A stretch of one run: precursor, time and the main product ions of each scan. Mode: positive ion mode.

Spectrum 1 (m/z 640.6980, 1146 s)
186.053	217
196.118	999
197.106	177
214.091	496
314.179	98
315.241	118
325.897	118
427.240	249
431.116	143
494.053	89
527.061	183
527.219	95
528.267	149
529.272	87
533.338	84
540.559	58
540.994	72
567.896	55
570.318	198
575.744	66
579.272	140
594.587	90
596.959	128
604.148	80
612.337	195
622.283	180
624.397	201
631.334	161

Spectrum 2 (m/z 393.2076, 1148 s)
113.052	74
133.147	73
134.123	74
142.991	83
149.064	327
150.007	71
154.990	94
157.022	68
199.045	215
211.037	80
212.147	114
251.197	87
266.942	120
267.096	83
268.129	999
269.180	428
279.074	183
281.073	115
297.272	111
309.290	115
365.172	75
367.158	81
371.777	100
373.747	72
374.933	83
375.142	225
375.438	79
384.053	134

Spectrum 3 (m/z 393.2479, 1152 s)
109.115	92
149.002	574
149.956	147
185.085	75
195.084	54
223.147	150
226.053	87
227.049	72
228.897	77
241.022	166
243.209	109
249.071	77
267.155	480
268.130	999
269.124	296
291.366	93
293.241	83
309.115	150
310.132	219
335.002	137
335.200	380
365.178	184
373.217	254
375.331	202
376.383	103
376.773	117
377.179	78
379.834	166

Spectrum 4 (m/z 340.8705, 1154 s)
109.068	559
110.128	736
116.989	319
123.147	252
137.103	636
155.115	532
177.990	290
184.022	226
203.174	280
211.928	469
218.116	378
219.116	228
231.116	396
243.881	311
265.292	999
267.272	483
293.116	357
293.778	303
312.334	459
316.686	410
320.787	617
321.158	443
322.184	642
323.070	536
323.249	433
324.244	251
326.336	458
337.865	203

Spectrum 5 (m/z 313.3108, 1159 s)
102.115	350
123.012	298
127.834	244
177.959	841
187.053	317
201.116	491
202.178	584
221.025	156
222.959	440
225.958	220
228.021	153
237.206	69
238.989	176
243.236	54
257.302	565
267.049	999
269.803	376
271.147	223
276.240	312
279.240	241
288.022	318
288.738	186
289.708	141
293.865	123
294.172	528
302.959	202

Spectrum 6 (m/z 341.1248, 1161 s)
121.141	49
184.178	269
242.928	228
255.115	236
261.178	253
263.210	999
265.239	136
273.022	105
294.799	63
306.085	419
312.959	220
313.710	449
316.959	894
321.334	205
323.209	290

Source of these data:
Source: Fungi
Acquired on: amaZon X
Preparation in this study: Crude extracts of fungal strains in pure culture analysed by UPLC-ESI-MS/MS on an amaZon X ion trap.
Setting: root endosphere isolate
Material: crude extract of pure fungal culture
Method: UPLC-ESI-MS/MS, amaZon X
Data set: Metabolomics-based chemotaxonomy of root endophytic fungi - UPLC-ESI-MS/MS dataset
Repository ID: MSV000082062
